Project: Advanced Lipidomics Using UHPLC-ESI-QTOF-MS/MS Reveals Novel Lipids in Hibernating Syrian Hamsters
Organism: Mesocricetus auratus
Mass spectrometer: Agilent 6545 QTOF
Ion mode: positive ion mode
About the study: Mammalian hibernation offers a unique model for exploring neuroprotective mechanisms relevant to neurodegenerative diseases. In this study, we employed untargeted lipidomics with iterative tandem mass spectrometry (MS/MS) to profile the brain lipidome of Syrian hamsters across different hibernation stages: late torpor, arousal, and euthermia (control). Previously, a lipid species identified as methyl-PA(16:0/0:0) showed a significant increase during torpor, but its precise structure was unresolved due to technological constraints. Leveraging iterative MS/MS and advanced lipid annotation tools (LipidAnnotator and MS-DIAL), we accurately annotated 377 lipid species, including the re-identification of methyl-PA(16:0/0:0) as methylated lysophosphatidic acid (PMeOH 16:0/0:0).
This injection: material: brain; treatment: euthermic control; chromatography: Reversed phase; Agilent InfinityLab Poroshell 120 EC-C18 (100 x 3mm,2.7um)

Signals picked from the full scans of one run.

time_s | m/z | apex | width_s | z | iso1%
1044 | 187.031 | 6.8e2 | 68 | - | -
1044 | 192.138 | 6.7e2 | 56 | - | -
1044 | 528.435 | 5.1e2 | 12 | - | -
1045 | 226.992 | 1.3e3 | 17 | - | -
1045 | 172.097 | 7.4e2 | 53 | - | -
1045 | 151.122 | 7.1e2 | 77 | - | -
1045 | 484.410 | 6.1e2 | 47 | - | -
1045 | 458.324 | 5.2e2 | 13 | - | -
1046 | 273.184 | 6.5e2 | 74 | - | -
1046 | 453.165 | 6.3e2 | 38 | - | -
1047 | 689.523 | 5.6e2 | 35 | - | -
1048 | 112.112 | 4.0e3 | 367 | - | -
1048 | 351.038 | 5.7e2 | 31 | - | -
1049 | 454.374 | 6.2e2 | 41 | - | -
1049 | 525.015 | 6.2e2 | 76 | - | -
1049 | 379.280 | 5.1e2 | 23 | - | -
1050 | 575.028 | 1.1e3 | 186 | - | -
1051 | 138.092 | 6.5e2 | 21 | - | -
1051 | 179.035 | 5.4e2 | 12 | - | -
1051 | 298.962 | 5.2e2 | 31 | - | -
1052 | 295.012 | 2.3e3 | 350 | - | -
1052 | 108.081 | 6.6e2 | 56 | - | -
1052 | 361.365 | 5.3e2 | 56 | - | -
1052 | 718.952 | 5.1e2 | 20 | - | -
1053 | 440.358 | 6.5e2 | 40 | - | -
1053 | 137.108 | 6.3e2 | 19 | - | -
1053 | 122.097 | 6.1e2 | 82 | - | -
1053 | 484.384 | 6.0e2 | 61 | - | -
1053 | 214.982 | 5.7e2 | 65 | - | -
1054 | 393.008 | 7.5e2 | 29 | - | -
1054 | 384.364 | 5.6e2 | 23 | - | -
1055 | 742.992 | 7.2e2 | 292 | - | -
1055 | 320.294 | 5.5e2 | 13 | - | -
1055 | 101.060 | 5.4e2 | 28 | - | -
1055 | 177.014 | 5.1e2 | 16 | - | -
1056 | 396.960 | 5.2e2 | 22 | - | -
1057 | 716.551 | 7.6e2 | 323 | - | -
1057 | 337.178 | 7.1e2 | 37 | - | -
1057 | 453.344 | 5.6e2 | 8 | - | -
1057 | 339.038 | 5.4e2 | 17 | - | -
1057 | 866.800 | 5.2e2 | 34 | - | -
1057 | 341.397 | 5.1e2 | 7 | - | -
1058 | 344.228 | 3.2e3 | 455 | - | -
1058 | 215.983 | 7.7e2 | 52 | - | -
1059 | 270.315 | 5.8e2 | 10 | - | -
1059 | 168.151 | 5.6e2 | 16 | - | -
1061 | 101.107 | 2.6e3 | 363 | - | -
1061 | 334.223 | 5.4e2 | 17 | - | -
1061 | 500.381 | 5.1e2 | 11 | - | -
1062 | 506.960 | 6.0e2 | 18 | - | -
1062 | 705.015 | 5.7e2 | 54 | - | -
1062 | 246.952 | 5.1e2 | 13 | - | -
1063 | 138.091 | 6.3e2 | 23 | - | -
1064 | 116.107 | 6.7e2 | 26 | - | -
1064 | 142.159 | 6.4e2 | 22 | - | -
1064 | 759.652 | 5.8e2 | 28 | - | -
1064 | 553.530 | 5.3e2 | 59 | - | -
1064 | 547.999 | 5.2e2 | 8 | - | -
1064 | 214.011 | 5.1e2 | 14 | - | -
1065 | 519.002 | 9.2e2 | 321 | - | -
1065 | 323.043 | 8.4e2 | 308 | - | -
1065 | 443.012 | 5.6e2 | 25 | - | -
1065 | 165.138 | 5.2e2 | 24 | - | -
1066 | 421.361 | 1.3e3 | 350 | - | -
1066 | 199.187 | 7.7e2 | 30 | - | -
1066 | 571.430 | 5.9e2 | 25 | - | -
1066 | 586.462 | 5.8e2 | 22 | - | -
1066 | 604.977 | 5.3e2 | 47 | - | -
1066 | 624.618 | 5.2e2 | 21 | - | -
1067 | 226.991 | 1.4e3 | 28 | - | -
1067 | 279.159 | 6.6e2 | 14 | - | -
1067 | 409.003 | 5.9e2 | 12 | - | -
1067 | 490.987 | 5.3e2 | 8 | - | -
1067 | 585.443 | 5.1e2 | 12 | - | -
1067 | 538.949 | 5.1e2 | 34 | - | -
1068 | 327.202 | 1.4e3 | 360 | - | -
1068 | 185.169 | 8.8e2 | 25 | - | -
1068 | 110.084 | 8.7e2 | 14 | - | -
1068 | 136.112 | 6.5e2 | 49 | - | -
1068 | 320.295 | 5.8e2 | 15 | - | -
1069 | 107.967 | 1.1e3 | 95 | - | -
1069 | 481.025 | 6.8e2 | 68 | - | -
1070 | 528.437 | 5.7e2 | 14 | - | -
1071 | 506.390 | 1.7e3 | 413 | - | -
1071 | 936.894 | 7.5e2 | 28 | - | -
1072 | 977.921 | 1.7e3 | 14 | 1 | 72
1072 | 230.248 | 1.3e3 | 95 | - | -
1072 | 240.154 | 6.1e2 | 49 | - | -
1073 | 703.539 | 5.7e2 | 31 | - | -
1073 | 284.179 | 5.7e2 | 53 | - | -
1073 | 251.185 | 5.3e2 | 29 | - | -
1074 | 562.992 | 2.0e3 | 332 | - | -
1074 | 686.982 | 1.1e3 | 303 | - | -
1074 | 356.333 | 1.0e3 | 194 | - | -
1074 | 493.025 | 9.1e2 | 17 | - | -
1074 | 157.974 | 6.0e2 | 23 | - | -
1074 | 972.936 | 5.3e2 | 8 | - | -
1075 | 144.102 | 6.4e2 | 32 | - | -
1075 | 227.218 | 5.6e2 | 11 | - | -
1076 | 456.285 | 1.3e3 | 353 | - | -
1076 | 629.000 | 1.1e3 | 228 | - | -
1076 | 124.087 | 5.4e2 | 11 | - | -
1077 | 546.997 | 2.5e3 | 326 | 1 | 18
1077 | 421.004 | 2.1e3 | 336 | - | -
1077 | 644.995 | 1.3e3 | 312 | - | -
1077 | 768.986 | 1.3e3 | 271 | - | -
1077 | 184.980 | 9.0e2 | 18 | - | -
1077 | 117.147 | 8.9e2 | 123 | - | -
1077 | 365.105 | 7.5e2 | 37 | - | -
1077 | 238.987 | 7.4e2 | 7 | - | -
1077 | 181.170 | 6.8e2 | 7 | - | -
1077 | 498.399 | 6.3e2 | 6 | - | -
1077 | 850.988 | 6.3e2 | 14 | - | -
1077 | 200.988 | 6.2e2 | 13 | - | -
1077 | 120.983 | 5.9e2 | 14 | - | -
1077 | 699.017 | 5.6e2 | 14 | - | -
1077 | 872.903 | 5.5e2 | 7 | - | -
1077 | 137.107 | 5.3e2 | 9 | - | -
1078 | 186.995 | 3.5e3 | 354 | - | -
1078 | 531.002 | 3.0e3 | 16 | 1 | 13
1078 | 448.999 | 2.9e3 | 326 | - | -
1078 | 433.004 | 2.4e3 | 7 | - | -
1078 | 515.006 | 2.3e3 | 5 | - | -
1078 | 405.010 | 2.0e3 | 21 | - | -
1078 | 323.007 | 2.0e3 | 320 | - | -
1078 | 670.989 | 1.9e3 | 21 | - | -
1078 | 351.002 | 1.9e3 | 17 | - | -
1078 | 572.991 | 1.9e3 | 36 | - | -
1078 | 654.993 | 1.9e3 | 9 | - | -
1078 | 752.991 | 1.8e3 | 6 | - | -
1078 | 588.985 | 1.4e3 | 71 | - | -
1078 | 638.999 | 1.2e3 | 5 | - | -
1078 | 736.996 | 1.1e3 | 4 | - | -
1078 | 794.977 | 6.3e2 | 23 | - | -
1078 | 351.037 | 5.5e2 | 4 | - | -
1078 | 680.983 | 5.2e2 | 4 | - | -
1079 | 228.984 | 3.0e3 | 133 | - | -
1079 | 556.996 | 1.8e3 | 5 | - | -
1079 | 392.991 | 1.8e3 | 10 | - | -
1079 | 434.977 | 8.7e2 | 4 | - | -
1079 | 490.986 | 8.1e2 | 7 | - | -
1079 | 474.994 | 7.6e2 | 4 | - | -
1079 | 324.980 | 7.4e2 | 5 | - | -
1079 | 696.979 | 5.9e2 | 4 | - | -
1080 | 103.956 | 2.2e3 | 8 | - | -
1080 | 242.977 | 1.5e3 | 6 | - | -
1080 | 352.974 | 1.3e3 | 7 | - | -
1080 | 270.972 | 8.7e2 | 4 | - | -
1080 | 160.973 | 8.1e2 | 4 | - | -
1080 | 569.433 | 7.0e2 | 4 | - | -
1080 | 334.223 | 5.5e2 | 9 | - | -
1080 | 858.620 | 5.1e2 | 5 | - | -
1081 | 760.584 | 1.6e3 | 6 | - | -
1081 | 846.620 | 1.2e3 | 5 | 1 | 41
1081 | 330.901 | 8.2e2 | 12 | - | -
1081 | 872.636 | 7.1e2 | 5 | - | -
1081 | 151.122 | 5.2e2 | 10 | - | -
1081 | 106.087 | 5.2e2 | 54 | - | -
1082 | 844.606 | 2.7e3 | 6 | 1 | 49
1082 | 818.590 | 2.3e3 | 6 | 1 | 49
1082 | 248.897 | 1.6e3 | 7 | - | -
1082 | 306.852 | 1.6e3 | 3 | - | -
1082 | 203.223 | 1.6e3 | 7 | - | -
1082 | 105.954 | 9.9e2 | 10 | - | -
1082 | 166.957 | 9.0e2 | 4 | - | -
1082 | 395.410 | 8.9e2 | 4 | - | -
1082 | 246.926 | 7.2e2 | 8 | - | -
1082 | 218.929 | 7.2e2 | 4 | - | -
1082 | 790.558 | 7.0e2 | 11 | 1 | 72
1082 | 153.067 | 5.9e2 | 18 | - | -
1083 | 106.905 | 4.0e3 | 7 | - | -
1083 | 108.904 | 3.7e3 | 8 | - | -
1083 | 215.223 | 2.0e3 | 6 | - | -
1083 | 149.931 | 8.4e2 | 7 | - | -
1083 | 129.139 | 7.7e2 | 7 | - | -
1083 | 372.889 | 6.9e2 | 5 | - | -
1083 | 332.875 | 5.3e2 | 12 | - | -
1083 | 160.181 | 5.1e2 | 7 | - | -
1083 | 152.071 | 5.1e2 | 23 | - | -
1084 | 147.931 | 1.1e3 | 7 | - | -
1084 | 232.931 | 1.0e3 | 30 | - | -
1084 | 290.885 | 6.7e2 | 11 | - | -
1084 | 172.133 | 5.6e2 | 6 | - | -
1085 | 146.165 | 8.2e2 | 7 | - | -
1086 | 396.937 | 5.2e2 | 8 | - | -
1088 | 227.222 | 1.3e3 | 15 | - | -
1089 | 199.129 | 5.1e2 | 5 | - | -
1091 | 168.150 | 5.8e2 | 23 | - | -
1094 | 137.046 | 5.1e2 | 23 | - | -
1094 | 123.055 | 5.1e2 | 57 | - | -
1095 | 130.050 | 5.6e2 | 35 | - | -
1101 | 264.159 | 5.3e2 | 20 | - | -
1104 | 115.093 | 6.3e2 | 25 | - | -
1105 | 202.217 | 5.3e2 | 13 | - | -
1106 | 171.153 | 5.8e2 | 9 | - | -
1108 | 116.071 | 7.1e2 | 42 | - | -
1115 | 157.108 | 9.6e2 | 10 | - | -
1116 | 760.584 | 5.8e2 | 7 | - | -
1125 | 155.154 | 6.1e2 | 44 | - | -
1130 | 101.061 | 5.3e2 | 13 | - | -
